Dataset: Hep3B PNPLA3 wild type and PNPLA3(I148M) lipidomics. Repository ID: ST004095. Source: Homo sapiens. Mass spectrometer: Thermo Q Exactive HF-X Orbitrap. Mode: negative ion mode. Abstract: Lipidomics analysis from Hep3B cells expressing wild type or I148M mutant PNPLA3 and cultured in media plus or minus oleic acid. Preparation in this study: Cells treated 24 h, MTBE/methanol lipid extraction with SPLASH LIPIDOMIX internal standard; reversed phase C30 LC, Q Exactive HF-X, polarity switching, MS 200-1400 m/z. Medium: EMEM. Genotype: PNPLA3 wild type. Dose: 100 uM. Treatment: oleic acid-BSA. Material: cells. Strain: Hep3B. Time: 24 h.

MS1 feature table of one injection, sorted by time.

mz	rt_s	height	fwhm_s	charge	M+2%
858.4747	551	5.4e4	15	-	-
792.5394	551	4.8e4	13	-	-
745.1871	551	4.5e4	5	-	-
842.6307	551	3.9e4	4	-	-
481.4626	552	5.9e4	7	-	-
236.1050	552	4.2e4	12	-	-
845.5337	553	2.4e5	9	1	-
943.4953	553	7.8e4	13	1	-
842.5544	553	6.6e4	17	-	-
1446.0991	553	5.4e4	9	1	-
745.9285	553	4.5e4	5	-	-
725.5068	554	6.8e4	12	-	-
302.8279	554	4.4e4	21	-	-
401.0825	554	4.4e4	22	-	-
304.9139	554	4.2e4	44	-	-
802.4649	555	9.0e4	7	-	-
716.5318	555	7.0e4	11	1	-
1011.4822	555	6.1e4	17	1	-
770.5063	555	5.2e4	10	-	-
269.2122	555	4.5e4	37	-	-
229.1442	555	4.2e4	31	-	-
329.2332	555	3.8e4	11	-	-
749.5615	555	3.8e4	11	-	-
949.5120	556	1.3e5	10	-	-
868.5701	557	9.6e4	14	-	-
634.4456	557	8.6e4	8	1	-
559.4002	557	8.1e4	7	-	-
359.0708	557	6.5e4	46	-	-
663.4803	557	6.3e4	12	-	-
657.4985	558	1.2e5	5	-	-
750.6053	558	8.4e4	22	-	-
775.6184	558	6.3e4	18	-	-
514.8926	558	4.0e4	7	-	-
794.5371	558	3.7e4	9	-	-
898.5602	558	2.2e5	12	1	24
810.5316	558	1.1e5	11	1	-
629.4426	558	4.1e4	16	-	-
230.9857	559	4.5e4	17	-	-
842.6313	559	4.1e4	8	-	-
486.9964	559	3.8e4	25	-	-
311.2229	559	3.6e4	5	-	-
297.0591	560	4.0e4	27	-	-
1054.6524	561	2.4e5	7	1	24
831.5027	561	6.1e4	14	-	-
916.5319	563	1.3e5	14	1	-
788.5240	563	5.9e4	22	-	-
678.4712	563	4.2e4	13	-	-
1287.7415	564	2.2e5	6	1	28
248.9726	564	2.2e5	282	-	-
383.3530	564	5.1e4	27	-	-
215.1285	564	4.3e4	31	-	-
604.4348	564	4.0e4	7	-	-
212.9987	564	3.8e4	6	-	-
828.4800	565	1.8e5	7	1	-
1086.6790	565	8.4e4	6	-	-
1017.4949	565	6.7e4	6	-	-
203.0597	565	5.2e4	36	-	-
984.5198	565	4.4e4	15	1	-
348.9540	565	4.3e4	28	-	-
840.6194	565	4.1e4	15	-	-
460.1183	565	4.0e4	9	-	-
302.8323	565	4.0e4	19	-	-
810.5049	566	1.7e5	7	1	-
950.5113	566	8.3e4	5	-	-
894.5871	566	5.5e4	6	-	-
409.3109	566	4.7e4	18	-	-
202.9284	566	4.7e4	12	-	-
783.5862	566	4.5e4	11	-	-
297.2433	566	4.1e4	19	-	-
211.0972	566	4.0e4	21	-	-
797.5335	567	3.1e5	9	-	-
1241.7362	567	6.5e4	8	1	-
839.5052	567	6.1e4	8	1	-
387.1026	567	5.2e4	33	-	-
694.5029	567	4.9e4	21	-	-
679.4719	567	4.4e4	20	-	-
816.5011	568	2.7e5	17	1	-
771.5671	568	2.2e5	13	-	-
851.5541	568	1.0e5	15	-	-
660.4610	568	2.9e5	16	1	-
836.5455	568	1.1e5	13	1	-
214.4909	568	9.2e4	26	-	-
924.5759	568	8.0e4	12	1	-
754.5041	568	7.7e4	6	-	-
918.5446	568	7.3e4	11	-	-
452.9229	568	4.7e4	24	-	-
242.1759	568	3.9e4	26	-	-
1014.4461	568	3.7e4	12	-	-
878.4706	569	4.6e4	16	-	-
742.5485	570	1.5e5	9	1	-
952.4754	570	6.6e4	19	-	-
369.3372	570	5.8e4	6	-	-
789.5282	570	3.9e4	8	-	-
326.1874	570	3.6e4	21	-	-
946.4578	570	3.6e4	9	-	-
688.4921	571	2.0e5	20	1	-
884.4884	571	1.1e5	18	1	-
772.5683	571	1.1e5	12	-	-
866.5162	571	6.2e4	15	1	-
810.5339	571	5.8e4	5	-	-
514.8930	571	3.9e4	13	-	-
818.5076	571	3.8e4	16	-	-
1043.5098	572	6.0e4	6	-	-
662.4693	572	4.8e4	15	-	-
794.5684	572	3.6e4	8	-	-
680.4661	573	2.1e5	7	1	-
975.5216	573	1.5e5	6	1	-
608.4509	573	7.0e4	7	-	-
896.4676	573	6.6e4	20	-	-
730.4812	573	4.6e4	5	-	-
733.5046	574	4.6e4	5	-	-
706.4666	575	1.7e5	7	1	-
829.4826	575	9.3e4	7	-	-
212.9644	575	4.4e4	13	-	-
204.9399	575	3.9e4	22	-	-
564.4032	576	2.6e5	7	1	-
744.5192	576	7.9e4	15	-	-
897.4700	576	5.6e4	5	-	-
401.0823	576	3.9e4	12	-	-
721.5505	577	2.5e5	11	1	-
666.4928	577	5.2e4	6	-	-
302.8318	577	3.7e4	8	-	-
250.9644	578	5.6e4	35	-	-
315.2539	578	3.9e4	12	-	-
227.0921	578	3.7e4	37	-	-
652.4560	578	5.8e4	9	-	-
775.6167	578	5.1e4	8	-	-
874.5606	580	3.1e5	14	1	21
1363.0367	580	4.7e4	12	-	-
910.5039	581	1.0e5	16	1	-
978.4930	581	7.5e4	5	-	-
922.4837	582	9.7e4	7	-	-
901.5029	582	5.9e4	5	-	-
215.0919	582	3.8e4	16	-	-
827.5556	583	8.6e4	16	-	-
960.5186	583	5.1e4	7	-	-
777.5385	584	1.8e5	23	-	-
854.4958	584	1.7e5	10	1	-
780.5186	584	1.2e5	7	1	-
540.3880	584	6.4e4	8	-	-
830.5938	584	5.3e4	28	-	-
243.1599	584	4.9e4	5	-	-
295.2274	584	4.3e4	12	-	-
843.5201	585	1.4e5	11	-	-
573.4157	585	1.2e5	8	-	-
1061.4793	585	9.9e4	5	-	-
1339.7354	586	2.6e5	8	1	31
993.4923	586	1.2e5	5	-	-
892.5320	586	1.0e5	14	-	-
220.8770	586	9.7e4	29	-	-
1038.6586	586	9.4e4	5	1	-
987.4760	586	7.7e4	5	-	-
207.0882	586	6.3e4	44	-	-
595.3252	586	5.0e4	32	-	-
1225.7406	586	2.8e5	6	1	-
693.4712	586	1.8e5	7	1	-
804.4802	586	1.4e5	5	-	-
407.1684	586	1.2e5	36	-	-
765.5764	586	9.1e4	8	-	-
212.9787	587	3.2e5	111	-	-
820.5164	587	2.3e5	15	-	-
344.9789	587	8.0e4	34	-	-
409.3115	587	6.2e4	14	-	-
227.0921	587	4.2e4	6	-	-
280.9828	588	5.9e4	22	-	-
869.5258	589	1.4e5	11	-	-
842.5167	590	2.4e5	25	-	-
714.5076	590	2.4e5	16	-	-
236.1050	590	9.5e4	13	-	-
681.6157	590	8.3e4	11	-	-
846.5294	591	2.3e5	14	1	-
727.5995	591	1.6e5	14	-	-
727.6483	591	1.4e5	8	-	-
1613.0617	591	1.4e5	7	1	-
1088.4974	591	1.1e5	11	-	-
829.5920	591	1.1e5	15	-	-
1573.0873	591	1.0e5	7	-	-
773.6412	591	6.6e4	8	-	-
299.9188	592	2.3e5	53	-	-
819.5188	592	2.3e5	11	-	-
1081.4786	592	1.8e5	7	1	-
214.1345	592	1.5e5	96	-	-
742.6318	592	1.5e5	13	1	-
901.5053	592	1.3e5	7	-	-
764.5237	592	1.3e5	12	-	-
900.5759	592	1.3e5	12	-	-
210.8834	592	8.6e4	8	-	-
239.0920	592	7.4e4	20	-	-
214.4875	593	2.6e5	14	-	-
891.2348	593	1.4e5	8	-	-
967.4968	593	1.3e5	9	1	-
743.5949	593	1.3e5	12	1	-
220.8894	593	1.2e5	6	-	-
875.9310	593	1.1e5	8	-	-
220.8831	593	1.1e5	6	-	-
892.2549	593	1.0e5	6	-	-
833.5648	593	9.7e4	7	-	-
715.5112	593	9.2e4	22	-	-
876.9201	593	9.1e4	8	-	-
997.5148	593	7.6e4	7	1	-
1217.4527	593	6.3e4	8	-	-
859.5873	594	2.8e5	9	1	33
701.5837	594	2.8e5	19	-	-
1087.4943	594	2.2e5	8	-	-
884.0138	594	2.1e5	10	1	-
884.4367	594	2.1e5	5	-	-
473.2821	594	1.9e5	11	1	-
481.3321	594	1.8e5	10	1	-
1790.0534	594	1.7e5	6	1	71
221.1541	594	1.2e5	9	-	-
483.4414	594	1.1e5	8	-	-
839.6181	594	1.1e5	15	1	-
221.1344	594	8.9e4	4	-	-
841.6283	594	8.3e4	52	-	-
935.5477	594	7.2e4	9	-	-
728.6029	594	6.4e4	18	-	-
1013.4916	595	3.3e5	7	1	-
397.3681	595	2.0e5	4	-	-
883.0348	595	1.5e5	6	-	-
1149.4644	595	1.2e5	9	-	-
1155.4819	595	1.1e5	9	-	-
922.6111	595	2.1e5	13	1	-
830.5954	596	7.1e4	19	-	-
310.9308	596	5.5e4	22	-	-
710.4778	597	9.1e4	5	-	-
804.4800	597	8.8e4	4	-	-
719.5347	597	4.1e4	16	-	-
836.5440	598	3.0e5	17	1	16
664.4770	598	8.8e4	11	-	-
763.5613	599	3.0e5	8	1	14
378.9183	599	4.6e4	5	-	-
754.4635	599	3.7e4	6	-	-
212.9103	600	9.2e4	21	-	-
910.5055	600	7.2e4	10	-	-
242.9943	600	3.8e4	6	-	-
1297.7624	601	1.2e5	10	1	48
329.0324	601	9.7e4	13	-	-
236.9297	601	5.5e4	14	-	-
304.9139	601	3.7e4	11	-	-
868.5324	602	1.0e5	19	-	-
232.9862	602	7.7e4	24	-	-
529.3897	602	7.4e4	7	-	-
875.5648	602	5.8e4	10	-	-
359.0707	602	5.0e4	14	-	-
936.5212	602	4.4e4	9	-	-
830.4948	603	2.3e5	9	1	-
300.0963	603	1.2e5	27	-	-
927.5224	603	9.3e4	5	1	-
1110.6910	603	9.1e4	9	1	-
384.9352	603	8.1e4	12	-	-
780.4799	603	7.4e4	14	1	-
761.4985	603	6.0e4	9	-	-
749.6020	603	5.2e4	11	-	-
960.4573	603	4.8e4	7	-	-
848.4693	603	4.2e4	8	-	-
899.4862	603	3.7e4	9	-	-
876.4994	604	7.2e4	9	-	-
269.2122	604	4.2e4	13	-	-
813.4905	604	3.7e4	6	-	-
759.5642	605	2.9e5	14	-	-
730.5475	605	9.7e4	8	1	-
207.0882	605	6.8e4	40	-	-
892.4669	605	5.6e4	7	-	-
785.5341	605	7.5e4	8	-	-
966.4711	605	5.9e4	6	-	-
486.9968	605	4.3e4	14	-	-
229.1441	605	4.2e4	14	-	-
242.1760	605	3.8e4	15	-	-
862.5605	606	2.3e5	14	1	19
629.4433	606	4.5e4	16	-	-
530.3097	606	4.3e4	12	-	-
688.4891	606	4.2e4	12	-	-
226.9655	606	3.9e4	12	-	-
761.5712	606	3.8e4	7	-	-
769.5034	607	1.7e5	7	1	-
1028.5074	607	5.4e4	11	-	-
845.5208	607	4.2e4	5	-	-
1063.6904	608	8.4e4	7	1	-
744.4978	608	6.9e4	7	-	-
960.5200	609	1.3e5	10	-	-
1204.6416	609	1.2e5	7	1	-
1109.6944	609	9.8e4	12	-	-
203.0596	609	6.5e4	16	-	-
1153.6356	609	4.4e4	6	-	-
1058.6401	610	9.3e4	7	1	47
1848.2082	610	6.1e4	5	1	-
1085.6582	610	5.6e4	6	-	-
618.4505	611	6.2e4	7	-	-
468.4500	611	4.8e4	5	-	-
895.5338	613	2.3e5	5	1	-
788.5184	613	1.0e5	5	-	-
721.5025	613	1.0e5	6	-	-
961.5231	613	7.1e4	13	-	-
299.2590	613	4.1e4	17	-	-
980.5196	614	5.9e4	8	-	-
383.3531	614	5.3e4	23	-	-
315.2539	614	5.1e4	4	-	-
440.4187	614	4.1e4	13	-	-
356.1440	614	4.0e4	8	-	-
283.1915	614	4.0e4	14	-	-
871.5340	615	3.0e5	7	1	19
872.4665	615	9.0e4	8	-	-
715.6120	615	7.5e4	31	-	-
1054.5217	615	7.0e4	9	-	-
1543.0551	615	5.9e4	4	-	-
782.5344	615	4.3e4	6	-	-
841.5339	615	4.0e4	8	-	-
918.5480	616	3.4e5	13	1	-
804.4793	616	2.9e5	6	1	-
821.5310	616	2.0e5	9	-	-
986.5339	616	1.2e5	9	1	-
791.5423	616	9.5e4	8	-	-
797.5339	616	8.9e4	4	-	-
894.5397	616	5.6e4	17	-	-
426.4038	616	4.8e4	7	-	-
344.9789	617	6.3e4	24	-	-
644.4657	617	6.3e4	7	-	-
687.4801	617	4.9e4	6	-	-
866.4489	617	4.7e4	5	-	-
619.4665	618	7.8e4	22	-	-
702.5067	618	6.7e4	17	-	-
847.5493	619	3.0e5	5	-	-
674.4764	619	1.4e5	9	-	-
796.5515	619	6.5e4	11	-	-
311.2226	619	4.3e4	5	-	-
211.0970	620	4.9e4	8	-	-
966.4703	621	1.3e5	7	1	-
736.5850	621	1.2e5	19	-	-
462.3224	621	7.5e4	8	-	-
892.4661	622	1.8e5	6	1	-
244.9851	622	1.5e5	131	-	-
1526.0208	622	9.9e4	7	1	-
815.5080	622	9.0e4	7	-	-
1569.0694	622	7.8e4	7	-	-
730.5807	622	7.5e4	8	-	-
730.6573	622	7.4e4	7	-	-
1034.4593	622	6.8e4	5	-	-
762.1317	622	6.4e4	6	-	-
280.9829	622	5.2e4	24	-	-
694.4813	623	9.8e4	6	-	-
467.4465	623	9.8e4	31	-	-
816.6547	623	8.6e4	13	-	-
740.5188	623	7.5e4	20	-	-
728.6030	623	7.2e4	11	-	-
302.8328	623	5.9e4	13	-	-
771.5744	623	5.5e4	26	-	-
898.4825	623	3.0e5	9	1	-
708.5184	623	1.4e5	20	1	-
735.5812	623	1.2e5	25	-	-
1028.4400	623	1.0e5	7	-	-
960.4533	623	9.7e4	10	-	-
762.8966	623	8.5e4	7	-	-
313.2384	623	7.3e4	22	-	-
297.2432	623	4.6e4	5	-	-
508.4732	624	1.4e5	8	-	-
897.5476	624	6.6e4	12	-	-
771.5187	625	3.5e5	11	1	-
1094.6839	625	3.4e5	9	1	25
699.6168	625	1.2e5	14	-	-
571.4688	625	1.0e5	5	-	-
544.4499	625	9.2e4	8	-	-
1537.0423	625	5.5e4	4	-	-
732.6248	626	1.5e5	13	-	-
951.5254	626	1.2e5	20	-	-
344.9788	626	8.0e4	7	-	-
474.2858	626	6.6e4	17	-	-
760.5581	627	3.1e5	8	1	-
800.6088	627	2.7e5	17	-	-
846.5299	627	1.4e5	11	-	-
815.6502	627	1.2e5	17	-	-
722.5875	627	8.3e4	14	-	-
730.6571	627	6.9e4	6	-	-
860.6076	628	1.3e5	5	-	-
714.5525	628	9.1e4	7	-	-
743.6354	628	8.0e4	16	-	-
248.9526	628	7.0e4	13	-	-
232.9863	628	6.7e4	4	-	-
527.4669	628	5.9e4	5	-	-
749.6046	628	5.5e4	23	-	-
204.9397	628	4.9e4	8	-	-
953.5369	629	2.5e5	5	1	-
700.4923	629	1.6e5	12	1	-
241.9959	629	1.3e5	21	-	-
910.5104	629	1.1e5	13	-	-
926.5932	629	9.3e4	4	-	-
974.6036	629	6.8e4	4	-	-
752.5391	629	5.7e4	5	-	-
823.6239	630	1.9e5	13	1	-
843.5256	630	1.3e5	15	-	-
796.5909	630	1.2e5	13	-	-
1021.5245	630	1.1e5	3	-	-
977.4957	630	1.1e5	7	-	-
228.9053	630	1.0e5	5	-	-
849.5578	630	9.4e4	23	-	-
839.6134	630	8.8e4	18	-	-
297.1621	630	8.3e4	17	-	-
780.6437	630	7.1e4	7	-	-
681.6148	630	7.1e4	13	-	-
271.0158	631	1.5e5	11	-	-
903.4923	631	1.4e5	10	-	-
